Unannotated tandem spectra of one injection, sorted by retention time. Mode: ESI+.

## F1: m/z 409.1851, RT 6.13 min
• m=125.0957;h=70
• m=143.1169;h=102
• m=144.1212;h=76
• m=271.1332;h=57
• m=285.1468;h=73
• m=289.1056;h=63
• m=289.1433;h=58
• m=299.1273;h=64
• m=303.1219;h=61
• m=303.1552;h=73
• m=313.1425;h=69
• m=317.1388;h=56
• m=331.1545;h=98
• m=345.1693;h=55
• m=349.1228;h=63
• m=349.1679;h=57
• m=359.1474;h=68
• m=365.1560;h=72
• m=377.1192;h=131
• m=377.1598;h=70
• m=391.1738;h=99
• m=409.1883;h=1000

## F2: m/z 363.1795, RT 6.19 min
• m=135.0796;h=70
• m=213.1270;h=137
• m=215.1058;h=75
• m=229.1215;h=93
• m=231.1367;h=145
• m=243.1003;h=72
• m=243.1367;h=115
• m=257.1521;h=96
• m=271.1315;h=113
• m=271.1677;h=162
• m=285.1114;h=72
• m=285.1467;h=117
• m=289.1792;h=146
• m=299.1619;h=181
• m=303.1216;h=103
• m=303.1565;h=104
• m=305.1729;h=79
• m=317.1724;h=140
• m=327.1558;h=88
• m=331.1145;h=87
• m=345.1668;h=202
• m=363.1753;h=1000

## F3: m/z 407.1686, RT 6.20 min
• m=143.1169;h=49
• m=203.1392;h=62
• m=241.1220;h=32
• m=269.1165;h=45
• m=271.2013;h=45
• m=287.1258;h=40
• m=297.1106;h=38
• m=301.1425;h=45
• m=311.1263;h=35
• m=315.1224;h=35
• m=315.1578;h=46
• m=329.1374;h=52
• m=339.2610;h=61
• m=343.1529;h=37
• m=347.1479;h=65
• m=357.1688;h=34
• m=361.1632;h=48
• m=363.1738;h=38
• m=375.1415;h=83
• m=389.1531;h=60
• m=389.1978;h=44
• m=407.1655;h=1000

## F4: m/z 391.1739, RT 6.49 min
• m=149.0226;h=59
• m=205.1347;h=35
• m=221.1146;h=46
• m=253.1206;h=34
• m=257.1172;h=33
• m=271.1301;h=45
• m=285.1479;h=55
• m=295.1325;h=40
• m=299.1274;h=45
• m=313.1423;h=76
• m=317.1384;h=49
• m=327.1575;h=42
• m=331.1181;h=32
• m=331.1534;h=70
• m=341.1378;h=45
• m=345.1695;h=56
• m=347.1830;h=38
• m=355.1558;h=35
• m=359.1475;h=83
• m=373.1624;h=86
• m=373.2007;h=58
• m=391.1705;h=1000

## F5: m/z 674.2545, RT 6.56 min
• m=99.0942;h=21
• m=104.1061;h=44
• m=112.1112;h=44
• m=140.1064;h=1000
• m=156.1015;h=48
• m=184.0721;h=121
• m=213.1477;h=21
• m=252.1953;h=26
• m=420.2743;h=22
• m=528.3253;h=51
• m=532.1926;h=22
• m=546.3400;h=122
• m=630.4304;h=22
• m=650.6317;h=22
• m=656.2337;h=67
• m=674.2496;h=556

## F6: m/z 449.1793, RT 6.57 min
• m=151.0748;h=627
• m=175.1111;h=473
• m=207.1005;h=493
• m=229.1212;h=459
• m=257.1156;h=579
• m=269.1522;h=511
• m=297.1470;h=523
• m=311.1264;h=603
• m=325.1418;h=641
• m=329.1363;h=492
• m=339.1558;h=554
• m=343.1524;h=545
• m=353.1364;h=463
• m=357.1320;h=616
• m=371.1839;h=880
• m=387.1765;h=585
• m=389.1614;h=809
• m=399.1785;h=452
• m=405.1887;h=887
• m=417.1483;h=1000
• m=431.1589;h=885
• m=431.2142;h=732

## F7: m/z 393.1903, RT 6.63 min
• m=229.1219;h=52
• m=241.1207;h=64
• m=255.1368;h=68
• m=273.1489;h=52
• m=283.1323;h=69
• m=287.1257;h=62
• m=297.1478;h=65
• m=301.1427;h=113
• m=315.1225;h=55
• m=315.1585;h=89
• m=319.1543;h=57
• m=329.1751;h=51
• m=333.1392;h=84
• m=333.1657;h=82
• m=343.1535;h=85
• m=347.1821;h=80
• m=349.1615;h=71
• m=357.1698;h=56
• m=361.1264;h=112
• m=361.1634;h=75
• m=375.1791;h=137
• m=393.1859;h=1000

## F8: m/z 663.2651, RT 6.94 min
• m=214.1582;h=72
• m=229.1816;h=77
• m=256.2051;h=25
• m=491.3613;h=1000
• m=492.3646;h=628
• m=619.2729;h=420
• m=620.2760;h=276
• m=663.2606;h=88

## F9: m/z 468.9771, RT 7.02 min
• m=169.0125;h=50
• m=174.0668;h=111
• m=175.0746;h=46
• m=186.0151;h=17
• m=300.9709;h=11
• m=324.0602;h=7
• m=326.9506;h=12
• m=342.0715;h=12
• m=468.9758;h=1000

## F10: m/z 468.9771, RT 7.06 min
• m=135.0797;h=6
• m=169.0123;h=51
• m=174.0667;h=122
• m=175.0746;h=48
• m=186.0149;h=18
• m=209.1163;h=12
• m=219.1370;h=17
• m=293.1723;h=8
• m=300.9713;h=12
• m=326.9501;h=13
• m=339.1422;h=12
• m=342.0729;h=13
• m=395.1559;h=10
• m=468.9757;h=1000

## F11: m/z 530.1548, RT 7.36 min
• m=137.1193;h=32
• m=214.1582;h=1000
• m=341.0019;h=711
• m=402.2615;h=61
• m=530.1501;h=411

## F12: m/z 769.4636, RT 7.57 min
• m=166.1101;h=18
• m=166.1577;h=16
• m=200.8754;h=15
• m=238.2037;h=16
• m=252.2469;h=15
• m=307.9207;h=16
• m=325.8109;h=15
• m=357.7945;h=15
• m=488.5175;h=16
• m=576.0646;h=15
• m=631.0394;h=16
• m=656.4030;h=27
• m=674.4136;h=27
• m=691.4306;h=77
• m=692.4288;h=113
• m=704.6912;h=15
• m=709.4398;h=260
• m=710.4432;h=368
• m=711.4464;h=69
• m=751.4417;h=43
• m=752.4557;h=86
• m=769.4604;h=1000

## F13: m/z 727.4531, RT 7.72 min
• m=58.9748;h=6
• m=65.0403;h=6
• m=66.9325;h=5
• m=99.9111;h=6
• m=163.8185;h=6
• m=177.1128;h=5
• m=184.0730;h=12
• m=212.1650;h=6
• m=214.2543;h=13
• m=225.9917;h=6
• m=286.2802;h=6
• m=332.8986;h=6
• m=499.7204;h=6
• m=512.3329;h=7
• m=653.1765;h=5
• m=691.4249;h=18
• m=692.4349;h=9
• m=709.4387;h=119
• m=710.4396;h=52
• m=723.0766;h=6
• m=727.4495;h=1000

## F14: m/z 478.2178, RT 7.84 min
• m=112.1114;h=1000
• m=238.2156;h=81
• m=332.2939;h=49
• m=350.3037;h=526
• m=478.2111;h=199

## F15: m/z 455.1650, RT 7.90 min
• m=81.0691;h=413
• m=83.0846;h=407
• m=95.0850;h=1000
• m=97.1003;h=508
• m=107.0847;h=407
• m=109.1009;h=779
• m=113.0951;h=589
• m=121.1000;h=668
• m=123.1158;h=398
• m=133.1002;h=593
• m=135.1158;h=434
• m=147.1160;h=424
• m=149.0953;h=403
• m=161.1313;h=511
• m=217.1940;h=723
• m=309.2403;h=505
• m=327.2507;h=434
• m=381.1989;h=385
• m=393.2034;h=389
• m=411.2101;h=465
• m=437.2263;h=446
• m=437.2680;h=466

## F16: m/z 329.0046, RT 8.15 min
• m=98.9835;h=1000
• m=116.9941;h=88
• m=140.0100;h=33
• m=174.9914;h=119
• m=176.9887;h=54
• m=269.1523;h=28
• m=311.1637;h=22

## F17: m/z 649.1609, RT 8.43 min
• m=95.0849;h=39
• m=113.0954;h=42
• m=147.1169;h=30
• m=176.9916;h=581
• m=195.0022;h=1000
• m=217.1940;h=34
• m=255.0247;h=32
• m=269.0385;h=191
• m=271.2250;h=38
• m=293.2079;h=39
• m=309.2406;h=88
• m=327.2508;h=129
• m=349.2337;h=688
• m=367.2439;h=993
• m=411.1853;h=52
• m=418.4405;h=23
• m=429.1985;h=394
• m=447.2121;h=91
• m=477.2726;h=43
• m=503.2355;h=288
• m=521.2462;h=458
• m=521.3690;h=97

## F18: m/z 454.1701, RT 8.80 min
• m=86.0959;h=18
• m=104.1063;h=374
• m=124.9992;h=15
• m=184.0724;h=81
• m=287.0374;h=12
• m=290.1848;h=10
• m=291.1929;h=60
• m=326.3402;h=236
• m=370.1107;h=53
• m=371.0943;h=35
• m=374.2429;h=18
• m=375.2498;h=145
• m=380.0951;h=55
• m=436.1573;h=18
• m=454.1679;h=1000

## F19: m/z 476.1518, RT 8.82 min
• m=104.1063;h=87
• m=192.1223;h=163
• m=285.2412;h=186
• m=313.2357;h=67
• m=476.1503;h=1000

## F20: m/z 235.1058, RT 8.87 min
• m=111.0531;h=223
• m=151.0384;h=584
• m=152.0416;h=22
• m=235.1053;h=1000

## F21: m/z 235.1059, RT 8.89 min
• m=111.0532;h=175
• m=151.0385;h=470
• m=152.0418;h=13
• m=235.1055;h=1000

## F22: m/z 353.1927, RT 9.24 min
• m=95.0850;h=22
• m=107.0847;h=15
• m=123.1158;h=14
• m=133.1001;h=14
• m=135.1161;h=19
• m=145.1008;h=15
• m=147.0796;h=15
• m=173.1315;h=13
• m=179.1060;h=15
• m=191.1069;h=15
• m=247.1691;h=16
• m=251.1415;h=14
• m=284.3224;h=16
• m=293.1522;h=16
• m=293.1887;h=17
• m=303.2301;h=13
• m=307.1681;h=15
• m=311.1647;h=14
• m=311.1999;h=12
• m=325.2132;h=15
• m=335.1985;h=23
• m=353.1928;h=1000

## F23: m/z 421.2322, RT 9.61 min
• m=97.1007;h=21
• m=107.0849;h=22
• m=109.1006;h=27
• m=121.1010;h=25
• m=135.1164;h=22
• m=146.9809;h=277
• m=149.0958;h=23
• m=161.0965;h=22
• m=173.1318;h=22
• m=179.1418;h=20
• m=203.0430;h=109
• m=221.0538;h=136
• m=227.2003;h=44
• m=321.1420;h=643
• m=341.2650;h=114
• m=376.2573;h=1000
• m=394.2681;h=73
• m=403.2612;h=24
• m=421.2268;h=983

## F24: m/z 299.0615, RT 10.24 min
• m=83.0850;h=422
• m=123.1170;h=641
• m=137.1455;h=415
• m=141.0914;h=426
• m=159.1174;h=652
• m=161.0959;h=401
• m=169.0855;h=414
• m=169.1014;h=697
• m=173.0965;h=656
• m=187.1474;h=534
• m=225.1287;h=1000
• m=225.1654;h=679
• m=239.1046;h=757
• m=239.1433;h=901
• m=239.1793;h=746
• m=243.1375;h=617
• m=253.1584;h=782
• m=253.2289;h=409
• m=257.1165;h=783
• m=271.2049;h=865
• m=281.1546;h=834
• m=281.1907;h=993

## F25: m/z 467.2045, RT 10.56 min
• m=198.9639;h=410
• m=224.9429;h=22
• m=242.9536;h=322
• m=311.0887;h=533
• m=312.0919;h=58
• m=355.0782;h=1000
• m=356.0815;h=118
• m=467.2030;h=945

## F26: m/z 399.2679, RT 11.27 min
• m=69.0693;h=64
• m=109.1012;h=32
• m=199.0730;h=69
• m=221.0957;h=115
• m=261.1247;h=73
• m=273.1289;h=35
• m=273.1644;h=31
• m=289.1595;h=29
• m=301.1575;h=82
• m=315.1731;h=94
• m=381.3145;h=62
• m=399.2664;h=1000

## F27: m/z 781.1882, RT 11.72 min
• m=69.0489;h=40
• m=78.9064;h=36
• m=83.1031;h=38
• m=149.1932;h=40
• m=196.1087;h=35
• m=211.1320;h=42
• m=217.8121;h=36
• m=469.2700;h=74
• m=493.2755;h=39
• m=524.4234;h=35
• m=721.4747;h=69
• m=781.1833;h=1000

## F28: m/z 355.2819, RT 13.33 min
• m=91.0569;h=36
• m=114.0731;h=7
• m=268.9778;h=7
• m=285.0087;h=35
• m=286.9888;h=8
• m=303.0196;h=17
• m=317.2380;h=6
• m=324.3239;h=5
• m=336.3589;h=6
• m=355.2801;h=1000

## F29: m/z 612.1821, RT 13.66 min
• m=91.0567;h=401
• m=114.0727;h=124
• m=167.0547;h=294
• m=221.0831;h=94
• m=239.0939;h=548
• m=240.0944;h=192
• m=241.0909;h=264
• m=285.0079;h=199
• m=286.0087;h=92
• m=287.0091;h=145
• m=299.0604;h=393
• m=300.0613;h=190
• m=301.0579;h=348
• m=303.0189;h=132
• m=305.0174;h=94
• m=355.0683;h=622
• m=356.0688;h=374
• m=357.0664;h=1000
• m=373.0780;h=122
• m=375.0774;h=199
• m=417.0324;h=91
• m=420.9918;h=187

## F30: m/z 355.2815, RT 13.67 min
• m=65.9461;h=6
• m=73.0464;h=7
• m=91.0568;h=103
• m=114.0729;h=31
• m=268.9769;h=34
• m=285.0084;h=96
• m=286.9868;h=35
• m=303.0185;h=58
• m=304.9957;h=10
• m=312.2078;h=5
• m=355.2800;h=1000

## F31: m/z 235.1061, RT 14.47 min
• m=111.0532;h=165
• m=115.0363;h=20
• m=147.1172;h=16
• m=151.0385;h=500
• m=157.8964;h=11
• m=161.0595;h=11
• m=161.0958;h=20
• m=175.0752;h=34
• m=175.1108;h=39
• m=179.1056;h=19
• m=188.9600;h=16
• m=189.0906;h=29
• m=189.1273;h=18
• m=193.0854;h=20
• m=193.1215;h=19
• m=203.1055;h=12
• m=207.0531;h=29
• m=207.1383;h=17
• m=217.0854;h=21
• m=217.1208;h=42
• m=217.1562;h=11
• m=235.1057;h=1000

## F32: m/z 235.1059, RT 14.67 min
• m=111.0530;h=172
• m=115.0358;h=24
• m=147.0797;h=21
• m=151.0381;h=479
• m=151.0748;h=21
• m=161.0949;h=25
• m=175.0745;h=30
• m=175.1106;h=27
• m=179.1051;h=20
• m=188.9594;h=27
• m=189.0906;h=25
• m=189.1270;h=33
• m=193.0843;h=12
• m=198.9882;h=12
• m=207.0535;h=28
• m=207.1005;h=30
• m=207.1366;h=16
• m=213.2401;h=12
• m=217.0845;h=41
• m=217.1216;h=33
• m=222.9487;h=21
• m=235.1052;h=1000

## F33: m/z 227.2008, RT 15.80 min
• m=52.9909;h=8
• m=68.0861;h=7
• m=72.0008;h=7
• m=82.9151;h=8
• m=85.1014;h=9
• m=95.0858;h=17
• m=100.1117;h=70
• m=114.0914;h=16
• m=127.1240;h=11
• m=171.1172;h=9
• m=181.0850;h=9
• m=185.0957;h=12
• m=199.1118;h=22
• m=209.0802;h=8
• m=209.1642;h=142
• m=227.2012;h=1000

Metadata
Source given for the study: environmental samples
MS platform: LTQ Orbitrap Elite
Study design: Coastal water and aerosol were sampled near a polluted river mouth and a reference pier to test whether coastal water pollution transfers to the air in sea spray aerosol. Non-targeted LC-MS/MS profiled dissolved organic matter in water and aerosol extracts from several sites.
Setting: pier ocean water
Material: seawater or river water
Method: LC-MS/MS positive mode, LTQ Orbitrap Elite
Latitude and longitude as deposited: 32.87 N, 117.26 W
Extract: PPL solid-phase extraction
Project: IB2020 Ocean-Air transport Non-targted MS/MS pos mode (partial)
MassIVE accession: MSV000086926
